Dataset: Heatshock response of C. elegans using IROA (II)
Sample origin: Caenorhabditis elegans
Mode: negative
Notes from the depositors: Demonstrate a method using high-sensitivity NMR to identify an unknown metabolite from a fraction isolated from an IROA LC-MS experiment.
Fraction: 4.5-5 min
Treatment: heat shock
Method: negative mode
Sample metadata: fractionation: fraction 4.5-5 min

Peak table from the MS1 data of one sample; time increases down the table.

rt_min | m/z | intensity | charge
0.90 | 215.8676 | 1.2e5 | -
0.92 | 309.1234 | 6.3e5 | -
0.92 | 249.1024 | 4.4e5 | -
0.92 | 122.0640 | 4.1e5 | -
0.92 | 209.0205 | 3.1e5 | -
0.92 | 308.1202 | 3.0e5 | -
0.92 | 159.9647 | 2.8e5 | -
0.92 | 248.0992 | 2.8e5 | -
0.92 | 243.0823 | 2.7e5 | -
0.92 | 267.0459 | 2.3e5 | -
0.92 | 277.0318 | 1.9e5 | -
0.92 | 307.1169 | 1.7e5 | -
0.92 | 132.0486 | 1.3e5 | -
0.92 | 72.9930 | 1.3e5 | -
0.92 | 121.0606 | 1.1e5 | -
0.92 | 241.0112 | 1.1e5 | -
0.94 | 303.1033 | 6.7e5 | 1
0.94 | 181.9466 | 6.4e5 | -
0.94 | 230.0775 | 6.0e5 | -
0.94 | 247.0676 | 5.5e5 | -
0.94 | 119.0345 | 5.4e5 | -
0.94 | 128.0349 | 5.3e5 | -
0.94 | 161.0451 | 4.8e5 | -
0.94 | 183.0689 | 4.8e5 | -
0.94 | 113.0244 | 4.7e5 | -
0.94 | 181.9372 | 4.4e5 | -
0.94 | 244.0665 | 4.3e5 | -
0.94 | 343.9987 | 4.2e5 | -
0.94 | 191.8546 | 4.0e5 | -
0.94 | 181.9169 | 4.0e5 | -
0.94 | 92.0347 | 3.8e5 | -
0.94 | 141.8676 | 3.5e5 | -
0.94 | 143.0345 | 3.5e5 | -
0.94 | 165.0398 | 3.2e5 | -
0.94 | 182.0656 | 2.9e5 | -
0.94 | 333.0289 | 2.8e5 | -
0.94 | 102.0563 | 2.6e5 | -
0.94 | 123.0481 | 2.6e5 | -
0.94 | 246.0641 | 2.5e5 | -
0.94 | 245.0422 | 2.4e5 | -
0.94 | 229.0742 | 2.3e5 | -
0.94 | 227.0773 | 2.2e5 | -
0.94 | 332.0255 | 2.1e5 | -
0.94 | 175.0466 | 1.9e5 | -
0.94 | 167.0651 | 1.9e5 | -
0.94 | 133.0518 | 1.9e5 | -
0.94 | 166.0617 | 1.8e5 | -
0.94 | 71.0137 | 1.6e5 | -
0.94 | 90.0280 | 1.6e5 | -
0.94 | 228.0709 | 1.5e5 | -
0.94 | 91.0313 | 1.5e5 | -
0.94 | 196.9849 | 1.2e5 | -
0.94 | 74.0238 | 1.2e5 | -
0.94 | 129.0383 | 1.2e5 | -
0.94 | 112.9991 | 1.2e5 | -
0.94 | 122.0447 | 1.2e5 | -
0.94 | 163.0243 | 1.1e5 | -
0.94 | 173.0441 | 1.1e5 | -
0.94 | 129.0190 | 1.0e5 | -
0.94 | 114.0275 | 8.4e4 | -
0.94 | 388.9791 | 7.0e4 | -
0.96 | 152.0186 | 5.3e5 | -
0.96 | 101.0247 | 5.1e5 | -
0.96 | 327.0087 | 4.9e5 | 1
0.96 | 214.0328 | 4.9e5 | -
0.96 | 162.0766 | 4.5e5 | -
0.96 | 108.0124 | 3.8e5 | -
0.96 | 174.0878 | 3.6e5 | -
0.96 | 207.9179 | 2.8e5 | -
0.96 | 94.9812 | 2.7e5 | -
0.96 | 168.0273 | 2.5e5 | -
0.96 | 229.9975 | 2.1e5 | -
0.96 | 259.9327 | 2.1e5 | -
0.96 | 131.0346 | 1.9e5 | -
0.96 | 118.0411 | 1.7e5 | -
0.96 | 111.0048 | 1.4e5 | -
0.96 | 186.0377 | 1.3e5 | -
0.96 | 170.9858 | 1.3e5 | -
0.96 | 91.0025 | 1.2e5 | -
0.96 | 155.0115 | 1.0e5 | -
0.96 | 88.0042 | 8.6e4 | -
0.96 | 394.9979 | 7.1e4 | -
0.97 | 243.0265 | 5.3e5 | -
0.97 | 164.9469 | 3.4e5 | -
0.97 | 117.0192 | 2.4e5 | -
0.97 | 283.0772 | 2.3e5 | -
0.97 | 291.1042 | 2.1e5 | -
0.97 | 111.0071 | 2.0e5 | -
0.97 | 197.9626 | 1.8e5 | -
0.97 | 226.9267 | 1.7e5 | -
0.97 | 290.1008 | 1.6e5 | -
0.97 | 226.9173 | 1.4e5 | -
0.97 | 289.0975 | 1.2e5 | -
0.97 | 186.9290 | 1.1e5 | -
0.97 | 137.0058 | 8.2e4 | -
0.97 | 180.9120 | 7.6e4 | -
0.97 | 121.0324 | 7.4e4 | -
0.97 | 248.8990 | 6.6e4 | -
0.97 | 136.9320 | 5.9e4 | -
0.99 | 114.0307 | 6.2e5 | -
0.99 | 117.0408 | 6.2e5 | -
0.99 | 139.0429 | 4.8e5 | -
0.99 | 102.9760 | 4.4e5 | -
0.99 | 248.0433 | 3.7e5 | -
0.99 | 138.0395 | 3.2e5 | -
0.99 | 293.0106 | 2.8e5 | -
0.99 | 230.0430 | 2.8e5 | -
0.99 | 297.0238 | 2.3e5 | -
0.99 | 247.0400 | 2.1e5 | -
0.99 | 228.0334 | 2.0e5 | -
0.99 | 97.0047 | 1.7e5 | -
0.99 | 244.0299 | 1.6e5 | -
0.99 | 140.9859 | 1.5e5 | -
0.99 | 172.9813 | 1.5e5 | -
0.99 | 256.0585 | 1.2e5 | -
0.99 | 178.9568 | 1.2e5 | -
0.99 | 196.8937 | 1.2e5 | -
0.99 | 196.8843 | 1.1e5 | -
0.99 | 264.0853 | 8.2e4 | -
0.99 | 208.9163 | 6.1e4 | -
0.99 | 241.8912 | 5.4e4 | -
1.01 | 194.0485 | 3.8e5 | -
1.01 | 131.0094 | 2.9e5 | -
1.01 | 200.0686 | 2.2e5 | -
1.01 | 152.0018 | 2.0e5 | -
1.01 | 230.9550 | 2.0e5 | -
1.01 | 253.0086 | 9.7e4 | -
1.01 | 124.9877 | 7.8e4 | -
1.03 | 463.1266 | 5.6e5 | -
1.03 | 378.0878 | 5.0e5 | 1
1.03 | 415.1400 | 4.7e5 | -
1.03 | 414.1367 | 4.2e5 | -
1.03 | 405.1065 | 4.0e5 | -
1.03 | 416.1434 | 3.7e5 | -
1.03 | 462.1229 | 3.7e5 | -
1.03 | 386.1149 | 3.5e5 | -
1.03 | 134.0195 | 3.1e5 | -
1.03 | 413.1334 | 3.1e5 | -
1.03 | 523.0878 | 3.0e5 | -
1.03 | 379.0815 | 2.8e5 | -
1.03 | 524.0915 | 2.1e5 | 1
1.03 | 412.1300 | 1.9e5 | -
1.03 | 517.0705 | 1.9e5 | -
1.03 | 461.1193 | 1.9e5 | -
1.03 | 534.1244 | 1.8e5 | -
1.03 | 533.1208 | 1.7e5 | -
1.03 | 351.1418 | 1.7e5 | -
1.03 | 149.0087 | 1.6e5 | -
1.03 | 439.0855 | 1.5e5 | -
1.03 | 441.0322 | 1.4e5 | -
1.03 | 295.9584 | 1.4e5 | -
1.03 | 527.1037 | 1.4e5 | -
1.03 | 532.1176 | 1.3e5 | -
1.03 | 353.1484 | 1.2e5 | -
1.03 | 350.1388 | 1.2e5 | -
1.03 | 202.0067 | 1.1e5 | -
1.03 | 445.0710 | 1.0e5 | -
1.03 | 112.9719 | 1.0e5 | -
1.03 | 529.1100 | 9.7e4 | -
1.03 | 526.1002 | 9.7e4 | -
1.03 | 431.1025 | 9.1e4 | -
1.03 | 294.9535 | 8.1e4 | -
1.03 | 349.1347 | 6.6e4 | -
1.03 | 497.0683 | 6.1e4 | -
1.03 | 385.0980 | 5.7e4 | -
1.05 | 341.1079 | 6.3e5 | 1
1.05 | 392.1300 | 4.4e5 | -
1.05 | 199.0370 | 3.1e5 | -
1.05 | 273.1107 | 2.3e5 | -
1.05 | 352.1454 | 1.9e5 | -
1.05 | 220.0819 | 1.4e5 | -
1.05 | 518.0742 | 1.1e5 | -
1.05 | 535.1276 | 1.1e5 | -
1.05 | 445.0520 | 1.0e5 | -
1.05 | 271.1039 | 1.0e5 | -
1.05 | 174.9476 | 7.9e4 | -
1.05 | 112.9816 | 7.5e4 | -
1.05 | 145.0866 | 3.8e4 | -
1.05 | 151.0396 | 3.6e4 | -
1.07 | 130.0618 | 3.5e5 | -
1.07 | 266.0874 | 2.7e5 | -
1.07 | 259.9854 | 2.5e5 | -
1.07 | 274.1141 | 2.4e5 | -
1.07 | 108.0296 | 2.3e5 | -
1.07 | 98.9495 | 1.9e5 | -
1.07 | 88.0406 | 1.8e5 | -
1.07 | 272.1073 | 1.6e5 | -
1.07 | 228.1088 | 1.4e5 | -
1.07 | 173.0060 | 1.3e5 | -
1.07 | 341.9984 | 1.2e5 | -
1.07 | 227.1055 | 1.1e5 | -
1.07 | 267.0906 | 1.1e5 | -
1.07 | 411.9809 | 1.0e5 | -
1.07 | 226.1021 | 8.9e4 | -
1.07 | 265.0023 | 8.3e4 | -
1.07 | 347.0019 | 8.3e4 | -
1.07 | 263.0820 | 7.7e4 | -
1.07 | 334.0744 | 7.6e4 | -
1.07 | 221.0855 | 5.3e4 | -
1.09 | 188.0630 | 6.4e5 | -
